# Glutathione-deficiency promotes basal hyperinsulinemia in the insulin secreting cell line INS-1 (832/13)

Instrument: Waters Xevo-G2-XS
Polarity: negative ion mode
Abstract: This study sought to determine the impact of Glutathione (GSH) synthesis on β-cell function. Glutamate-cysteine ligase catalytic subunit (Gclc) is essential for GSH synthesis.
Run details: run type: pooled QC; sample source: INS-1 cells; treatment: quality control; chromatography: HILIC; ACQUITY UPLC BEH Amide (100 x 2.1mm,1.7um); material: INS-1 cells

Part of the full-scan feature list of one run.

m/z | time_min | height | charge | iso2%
267.231 | 0.63 | 1.0e5 | 1 | -
585.486 | 0.63 | 5.9e4 | 1 | -
279.533 | 0.63 | 4.4e4 | - | -
351.250 | 0.63 | 3.4e4 | 1 | -
368.240 | 0.63 | 3.2e4 | - | -
180.033 | 0.63 | 2.9e4 | - | -
583.466 | 0.63 | 2.6e4 | 1 | -
605.453 | 0.63 | 1.9e4 | 1 | -
299.026 | 0.63 | 1.1e4 | - | -
347.219 | 0.63 | 8.3e3 | - | -
315.252 | 0.63 | 7.5e3 | - | -
180.030 | 0.63 | 2.3e4 | - | -
581.453 | 0.63 | 1.8e4 | 1 | -
115.074 | 0.63 | 7.1e3 | - | -
228.069 | 0.64 | 6.1e4 | 1 | -
559.468 | 0.64 | 4.9e4 | 1 | -
340.207 | 0.64 | 3.0e4 | - | -
137.023 | 0.64 | 5.4e4 | 1 | -
93.033 | 0.64 | 2.5e4 | - | -
361.224 | 0.64 | 1.0e4 | - | -
436.300 | 0.64 | 6.2e3 | - | -
1125.770 | 0.65 | 1.3e4 | 1 | -
1171.757 | 0.65 | 1.3e4 | - | -
1123.757 | 0.65 | 1.2e4 | 1 | -
222.043 | 0.65 | 1.1e4 | - | -
866.044 | 0.65 | 4.6e4 | - | -
557.454 | 0.65 | 3.2e4 | 1 | -
156.995 | 0.65 | 2.0e4 | - | -
1147.756 | 0.65 | 1.2e4 | 1 | -
933.498 | 0.65 | 6.2e3 | 1 | -
866.183 | 0.65 | 6.2e3 | - | -
323.219 | 0.66 | 5.3e4 | 1 | -
360.219 | 0.66 | 4.2e4 | - | -
259.245 | 0.66 | 2.6e4 | - | -
348.220 | 0.66 | 2.5e4 | - | -
1143.729 | 0.66 | 1.9e4 | 1 | 77
555.438 | 0.66 | 1.1e4 | 1 | -
253.504 | 0.66 | 7.6e3 | - | -
853.505 | 0.66 | 7.6e3 | 1 | -
249.032 | 0.66 | 4.9e4 | 1 | -
258.401 | 0.66 | 2.6e4 | - | -
842.038 | 0.66 | 2.5e4 | - | -
337.234 | 0.66 | 2.5e4 | - | -
531.435 | 0.66 | 2.0e4 | 1 | -
1119.728 | 0.66 | 1.8e4 | 1 | -
1121.741 | 0.66 | 1.6e4 | 1 | -
827.488 | 0.66 | 9.2e3 | 1 | -
811.676 | 0.66 | 7.0e3 | - | -
313.561 | 0.66 | 6.5e3 | - | -
549.427 | 0.66 | 6.2e3 | - | -
320.189 | 0.67 | 4.2e4 | - | -
1097.742 | 0.67 | 3.5e4 | 1 | 42
258.536 | 0.67 | 3.5e4 | - | -
332.173 | 0.67 | 3.1e4 | - | -
239.201 | 0.67 | 2.9e4 | - | -
187.096 | 0.67 | 2.3e4 | - | -
259.034 | 0.67 | 1.3e4 | - | -
1073.740 | 0.67 | 1.1e4 | 1 | -
517.076 | 0.67 | 1.1e4 | - | -
519.436 | 0.67 | 8.8e3 | - | -
845.826 | 0.67 | 7.3e3 | - | -
844.047 | 0.67 | 7.0e3 | - | -
251.201 | 0.67 | 9.7e4 | - | -
843.809 | 0.67 | 9.6e4 | - | -
857.533 | 0.67 | 9.0e4 | 1 | -
334.206 | 0.67 | 6.0e4 | - | -
829.501 | 0.67 | 5.2e4 | 1 | -
505.421 | 0.67 | 3.2e4 | 1 | -
182.045 | 0.67 | 1.9e4 | - | -
1095.725 | 0.67 | 1.4e4 | 1 | -
887.505 | 0.67 | 1.0e4 | - | -
367.284 | 0.67 | 7.2e3 | - | -
157.123 | 0.67 | 6.4e3 | - | -
828.484 | 0.67 | 6.2e3 | - | -
325.666 | 0.67 | 6.2e3 | - | -
831.518 | 0.68 | 1.0e5 | 1 | -
227.473 | 0.68 | 7.8e4 | - | -
822.068 | 0.68 | 1.6e4 | - | -
1069.710 | 0.68 | 1.5e4 | - | -
167.060 | 0.68 | 1.4e4 | - | -
312.173 | 0.68 | 1.4e4 | - | -
341.188 | 0.68 | 1.1e4 | - | -
477.388 | 0.68 | 9.0e3 | - | -
1071.724 | 0.68 | 9.0e3 | 1 | -
304.643 | 0.68 | 7.3e3 | - | -
797.175 | 0.68 | 1.0e5 | - | -
796.169 | 0.68 | 8.5e4 | - | -
818.032 | 0.68 | 8.2e4 | - | -
247.039 | 0.68 | 4.6e4 | - | -
795.020 | 0.68 | 2.9e4 | - | -
886.610 | 0.68 | 2.1e4 | - | -
306.173 | 0.68 | 1.9e4 | - | -
371.189 | 0.68 | 8.3e3 | - | -
888.626 | 0.68 | 7.9e3 | - | -
1045.707 | 0.68 | 6.5e3 | - | -
797.042 | 0.69 | 9.9e4 | 1 | -
213.184 | 0.69 | 4.7e4 | 1 | -
767.992 | 0.69 | 3.5e4 | - | -
397.334 | 0.69 | 2.1e4 | 1 | -
263.023 | 0.69 | 1.3e4 | - | -
323.214 | 0.69 | 1.2e4 | - | -
537.258 | 0.69 | 1.0e4 | - | -
763.455 | 0.69 | 1.0e5 | - | -
775.044 | 0.69 | 9.2e4 | - | -
775.177 | 0.69 | 8.7e4 | - | -
741.744 | 0.69 | 5.3e4 | - | -
776.784 | 0.69 | 3.9e4 | - | -
753.473 | 0.69 | 3.8e4 | 1 | -
322.213 | 0.69 | 3.2e4 | - | -
193.089 | 0.69 | 3.0e4 | - | -
737.444 | 0.69 | 2.1e4 | - | -
509.286 | 0.69 | 7.2e3 | - | -
729.472 | 0.70 | 9.8e4 | 1 | -
717.739 | 0.70 | 7.7e4 | - | -
713.439 | 0.70 | 5.6e4 | - | -
357.152 | 0.70 | 3.9e4 | 1 | -
689.438 | 0.70 | 3.3e4 | 1 | -
364.177 | 0.70 | 2.7e4 | - | -
343.157 | 0.70 | 2.3e4 | - | -
727.454 | 0.70 | 1.9e4 | 1 | -
491.272 | 0.70 | 1.6e4 | - | -
476.222 | 0.70 | 9.4e3 | - | -
377.201 | 0.70 | 9.1e3 | - | -
691.456 | 0.71 | 9.7e4 | 1 | -
277.179 | 0.71 | 8.2e4 | - | -
661.518 | 0.71 | 4.9e4 | 1 | -
341.267 | 0.71 | 3.8e4 | - | -
369.299 | 0.71 | 3.4e4 | - | -
379.213 | 0.71 | 2.5e4 | - | -
235.061 | 0.71 | 2.3e4 | - | -
351.183 | 0.71 | 2.1e4 | - | -
337.202 | 0.71 | 1.9e4 | - | -
383.315 | 0.71 | 1.8e4 | - | -
360.146 | 0.71 | 1.5e4 | - | -
703.455 | 0.71 | 1.5e4 | 1 | -
469.135 | 0.71 | 1.4e4 | - | -
197.154 | 0.71 | 1.4e4 | - | -
210.061 | 0.71 | 1.1e4 | - | -
353.270 | 0.71 | 1.0e4 | - | -
230.047 | 0.71 | 9.6e3 | - | -
391.224 | 0.71 | 8.6e4 | - | -
417.240 | 0.71 | 6.3e4 | - | -
185.153 | 0.71 | 4.8e4 | - | -
597.290 | 0.71 | 4.4e4 | 1 | -
675.536 | 0.71 | 4.1e4 | 1 | 33
355.283 | 0.71 | 2.5e4 | - | -
439.221 | 0.71 | 2.5e4 | - | -
399.309 | 0.71 | 1.8e4 | - | -
599.307 | 0.71 | 1.6e4 | - | -
431.328 | 0.71 | 1.3e4 | - | -
381.229 | 0.71 | 1.1e4 | - | -
859.537 | 0.71 | 1.1e4 | - | -
373.143 | 0.71 | 9.5e3 | - | -
266.080 | 0.71 | 9.4e3 | - | -
295.227 | 0.72 | 1.0e5 | 1 | -
585.327 | 0.72 | 7.5e4 | - | -
341.160 | 0.72 | 6.7e4 | - | -
762.525 | 0.72 | 4.1e4 | - | -
402.297 | 0.72 | 3.9e4 | 1 | -
415.226 | 0.72 | 3.3e4 | - | -
367.144 | 0.72 | 3.0e4 | - | -
705.471 | 0.72 | 2.6e4 | 1 | -
394.329 | 0.72 | 2.2e4 | - | -
428.317 | 0.72 | 1.9e4 | - | -
485.343 | 0.72 | 1.9e4 | - | -
830.529 | 0.72 | 1.5e4 | - | -
333.218 | 0.72 | 1.2e4 | - | -
482.294 | 0.72 | 8.0e4 | - | -
305.189 | 0.72 | 7.3e4 | - | -
499.318 | 0.72 | 6.7e4 | - | -
693.467 | 0.72 | 6.1e4 | - | -
225.006 | 0.72 | 5.9e4 | - | -
285.241 | 0.72 | 2.9e4 | - | -
265.149 | 0.72 | 2.5e4 | - | -
319.226 | 0.72 | 2.5e4 | - | -
421.270 | 0.72 | 2.3e4 | - | -
207.138 | 0.72 | 2.1e4 | - | -
665.431 | 0.72 | 1.9e4 | - | -
387.190 | 0.72 | 1.6e4 | - | -
181.993 | 0.72 | 1.2e4 | - | -
571.448 | 0.73 | 7.3e4 | 1 | -
313.238 | 0.73 | 4.4e4 | - | -
406.257 | 0.73 | 3.7e4 | - | -
243.195 | 0.73 | 3.5e4 | - | -
192.114 | 0.73 | 3.5e4 | - | -
312.252 | 0.73 | 3.4e4 | - | -
187.133 | 0.73 | 3.4e4 | - | -
425.361 | 0.73 | 3.1e4 | - | -
382.295 | 0.73 | 3.1e4 | - | -
393.241 | 0.73 | 3.1e4 | - | -
177.090 | 0.73 | 3.0e4 | - | -
338.268 | 0.73 | 2.8e4 | - | -
407.260 | 0.73 | 2.7e4 | - | -
423.250 | 0.73 | 2.7e4 | - | -
411.344 | 0.73 | 2.6e4 | - | -
453.393 | 0.73 | 2.4e4 | - | -
457.314 | 0.73 | 2.3e4 | - | -
835.561 | 0.73 | 2.2e4 | - | -
467.404 | 0.73 | 2.1e4 | - | -
461.307 | 0.73 | 2.0e4 | - | -
239.128 | 0.73 | 1.8e4 | - | -
481.424 | 0.73 | 1.6e4 | - | -
359.159 | 0.73 | 1.5e4 | - | -
533.332 | 0.73 | 1.1e4 | - | -
635.390 | 0.73 | 1.1e4 | - | -
315.254 | 0.73 | 9.4e4 | 1 | -
922.654 | 0.73 | 8.1e4 | 1 | -
390.264 | 0.73 | 7.5e4 | - | -
342.264 | 0.73 | 6.2e4 | - | -
209.153 | 0.73 | 5.9e4 | - | -
569.433 | 0.73 | 5.9e4 | 1 | -
904.604 | 0.73 | 4.6e4 | 1 | -
946.657 | 0.73 | 3.7e4 | - | -
862.572 | 0.73 | 3.5e4 | 1 | -
906.621 | 0.73 | 3.5e4 | - | -
180.065 | 0.73 | 3.5e4 | - | -
370.298 | 0.73 | 3.3e4 | - | -
414.263 | 0.73 | 3.0e4 | - | -
384.312 | 0.73 | 2.9e4 | - | -
638.855 | 0.73 | 2.6e4 | - | -
834.555 | 0.73 | 2.4e4 | - | -
528.272 | 0.73 | 2.4e4 | - | -
939.681 | 0.73 | 1.8e4 | - | -
328.235 | 0.73 | 1.7e4 | - | -
916.603 | 0.73 | 1.6e4 | - | -
944.620 | 0.73 | 1.5e4 | - | -
445.269 | 0.73 | 1.3e4 | - | -
707.473 | 0.73 | 1.1e4 | - | -
780.553 | 0.74 | 1.1e5 | - | -
894.620 | 0.74 | 9.5e4 | 1 | -
902.686 | 0.74 | 8.8e4 | 1 | -
772.810 | 0.74 | 3.8e4 | - | -
920.632 | 0.74 | 3.5e4 | 1 | -
883.623 | 0.74 | 1.4e4 | - | -
874.654 | 0.74 | 7.7e4 | 1 | -
303.232 | 0.74 | 5.7e4 | 1 | -
327.230 | 0.74 | 4.2e4 | - | -
696.483 | 0.74 | 4.0e4 | - | -
862.560 | 0.74 | 3.4e4 | 1 | -
708.491 | 0.74 | 2.9e4 | - | -
462.298 | 0.74 | 2.8e4 | - | -
709.486 | 0.74 | 2.4e4 | - | -
418.270 | 0.74 | 1.2e4 | - | -
756.553 | 0.75 | 7.8e4 | 1 | -
697.481 | 0.75 | 7.6e4 | - | -
695.462 | 0.75 | 4.6e4 | - | -
694.471 | 0.75 | 2.8e4 | - | -
669.450 | 0.75 | 2.6e4 | - | -
765.028 | 0.75 | 2.4e4 | - | -
436.279 | 0.75 | 2.4e4 | - | -
670.455 | 0.75 | 1.8e4 | - | -
478.291 | 0.75 | 1.2e4 | - | -
790.829 | 0.75 | 1.0e5 | - | -
728.523 | 0.75 | 7.7e4 | - | -
699.496 | 0.75 | 7.5e4 | - | -
738.780 | 0.75 | 4.6e4 | - | -
763.011 | 0.75 | 2.3e4 | - | -
704.467 | 0.75 | 2.1e4 | - | -
685.478 | 0.75 | 1.9e4 | - | -
736.767 | 0.75 | 9.3e3 | - | -
657.452 | 0.75 | 8.7e3 | - | -
767.039 | 0.75 | 6.3e3 | - | -
700.496 | 0.76 | 7.8e4 | 1 | -
710.477 | 0.76 | 6.3e4 | 1 | -
702.506 | 0.76 | 6.0e4 | 1 | -
645.448 | 0.76 | 3.9e4 | 1 | 13
673.478 | 0.76 | 3.8e4 | 1 | 14
643.433 | 0.76 | 2.2e4 | 1 | -
659.461 | 0.76 | 1.2e4 | - | -
684.463 | 0.76 | 1.1e4 | - | -
860.630 | 0.76 | 7.8e3 | - | -
742.815 | 0.76 | 6.2e3 | - | -
686.474 | 0.76 | 6.0e4 | 1 | -
716.795 | 0.76 | 2.1e4 | - | -
253.214 | 0.76 | 1.7e4 | - | -
776.829 | 0.76 | 1.6e4 | - | -
617.414 | 0.76 | 7.4e3 | 1 | -
686.479 | 0.77 | 5.8e4 | 1 | -
690.505 | 0.77 | 5.5e4 | 1 | -
810.564 | 0.77 | 1.6e4 | - | -
896.639 | 0.77 | 1.6e4 | - | -
660.468 | 0.77 | 1.1e4 | - | -
921.643 | 0.77 | 6.7e3 | - | -
676.491 | 0.77 | 6.7e3 | - | -
1012.797 | 0.79 | 6.1e3 | - | -
279.231 | 0.79 | 2.5e4 | 1 | -
232.925 | 0.79 | 1.1e4 | - | -
1014.812 | 0.80 | 7.2e3 | 1 | -
1062.811 | 0.80 | 8.1e3 | - | -
783.526 | 0.80 | 7.7e3 | - | -
1040.822 | 0.80 | 6.1e3 | - | -
225.107 | 0.81 | 1.9e4 | - | -
986.780 | 0.81 | 7.0e3 | 1 | 30
907.624 | 0.81 | 6.4e3 | - | -
143.228 | 0.82 | 3.7e4 | - | -
309.203 | 0.82 | 1.9e4 | - | -
248.973 | 0.82 | 1.6e4 | - | -
269.249 | 0.83 | 7.2e3 | - | -
129.091 | 0.83 | 1.2e4 | - | -
1036.796 | 0.83 | 6.7e3 | 1 | -
241.216 | 0.83 | 6.1e3 | - | -
256.237 | 0.84 | 5.2e4 | - | -
311.167 | 0.84 | 5.2e4 | - | -
171.138 | 0.84 | 3.6e4 | 1 | -
232.922 | 0.84 | 1.1e4 | - | -
265.146 | 0.84 | 1.1e4 | - | -
1064.826 | 0.84 | 7.9e3 | - | -
696.472 | 0.84 | 6.8e3 | - | -
158.060 | 0.85 | 8.8e3 | - | -
771.541 | 0.86 | 6.4e4 | - | -
769.549 | 0.86 | 4.3e4 | - | -
327.181 | 0.87 | 9.6e3 | - | -
661.520 | 0.87 | 8.1e3 | - | -
248.970 | 0.87 | 1.7e4 | - | -
796.526 | 0.88 | 4.4e4 | - | -
229.038 | 0.88 | 1.6e4 | - | -
269.246 | 0.88 | 7.6e3 | - | -
938.689 | 0.88 | 1.0e4 | 1 | -
323.219 | 0.88 | 8.5e3 | 1 | -
964.703 | 0.88 | 7.7e3 | 1 | -
237.090 | 0.88 | 7.6e3 | - | -
918.624 | 0.88 | 6.8e3 | - | -
719.474 | 0.89 | 1.3e4 | - | -
256.962 | 0.89 | 8.3e3 | - | -
888.672 | 0.89 | 7.9e3 | - | -
340.202 | 0.89 | 9.2e3 | - | -
833.591 | 0.89 | 7.1e3 | - | -
769.527 | 0.90 | 4.7e4 | - | -
116.927 | 0.90 | 4.5e4 | - | -
312.170 | 0.90 | 1.1e4 | - | -
675.531 | 0.90 | 6.6e3 | - | -
317.088 | 0.90 | 6.2e3 | - | -
148.038 | 0.91 | 2.9e4 | 1 | -
256.958 | 0.91 | 6.5e3 | - | -
282.251 | 0.91 | 1.5e4 | - | -
227.198 | 0.92 | 8.2e3 | - | -
99.924 | 0.92 | 6.2e3 | - | -
771.524 | 0.93 | 8.2e4 | - | -
204.123 | 0.93 | 1.7e4 | 1 | -
779.545 | 0.93 | 1.3e4 | - | -
185.011 | 0.94 | 2.2e4 | - | -
421.328 | 0.94 | 7.9e3 | - | -
976.701 | 0.95 | 3.1e4 | 1 | -
211.094 | 0.95 | 2.9e4 | - | -
225.111 | 0.95 | 2.7e4 | - | -
900.670 | 0.95 | 9.9e4 | 1 | -
952.699 | 0.95 | 9.9e4 | 1 | 17
902.682 | 0.95 | 9.5e4 | 1 | 10
928.699 | 0.95 | 9.1e4 | 1 | 15
948.670 | 0.95 | 6.7e4 | 1 | -
143.382 | 0.95 | 5.7e4 | - | -
922.653 | 0.95 | 2.8e4 | 1 | -
974.685 | 0.95 | 2.2e4 | 1 | -
978.715 | 0.95 | 1.9e4 | 1 | -
873.639 | 0.95 | 1.1e4 | - | -
888.672 | 0.95 | 6.9e3 | - | -
349.168 | 0.95 | 6.8e3 | - | -
914.682 | 0.95 | 6.5e3 | 1 | -
732.493 | 0.95 | 6.3e3 | - | -
898.653 | 0.96 | 1.7e4 | 1 | -
781.554 | 0.96 | 1.1e4 | - | -
882.617 | 0.96 | 9.5e3 | - | -
248.076 | 0.96 | 2.8e4 | - | -
295.263 | 0.96 | 1.1e4 | - | -
271.225 | 0.96 | 9.5e3 | 1 | -
140.984 | 0.97 | 3.5e4 | - | -
96.958 | 0.97 | 6.3e3 | - | -
795.570 | 0.98 | 6.0e4 | - | -
884.477 | 0.98 | 6.5e3 | 1 | -
886.493 | 0.99 | 1.7e4 | 1 | -
782.557 | 0.99 | 9.2e3 | 1 | -
753.529 | 0.99 | 7.9e3 | - | -
862.484 | 0.99 | 2.4e4 | 1 | -
860.480 | 0.99 | 2.1e4 | 1 | -
888.507 | 0.99 | 1.7e4 | 1 | -
848.549 | 0.99 | 1.0e4 | - | -
779.553 | 1.00 | 1.2e4 | - | -
871.605 | 1.00 | 9.0e3 | - | -
904.606 | 1.00 | 7.1e3 | - | -
270.208 | 1.00 | 6.7e3 | - | -
784.583 | 1.01 | 6.5e3 | - | -
843.582 | 1.01 | 4.6e4 | - | -
232.925 | 1.02 | 1.4e4 | - | -
256.962 | 1.02 | 8.0e3 | - | -
823.561 | 1.04 | 9.8e4 | - | -
849.572 | 1.04 | 5.3e4 | - | -
250.112 | 1.04 | 3.3e4 | 1 | -
848.560 | 1.04 | 1.9e4 | - | -
241.070 | 1.04 | 8.5e3 | 2 | -
129.090 | 1.05 | 1.9e4 | 1 | -
847.586 | 1.05 | 1.6e4 | - | -
338.197 | 1.06 | 8.9e3 | - | -
769.555 | 1.07 | 5.5e4 | - | -
200.001 | 1.07 | 1.7e4 | - | -
896.632 | 1.07 | 1.3e4 | 1 | -
256.962 | 1.07 | 6.3e3 | - | -
871.606 | 1.07 | 8.6e3 | - | -
185.117 | 1.07 | 7.9e3 | - | -
236.104 | 1.08 | 4.5e4 | - | -
221.153 | 1.08 | 2.7e4 | 1 | -
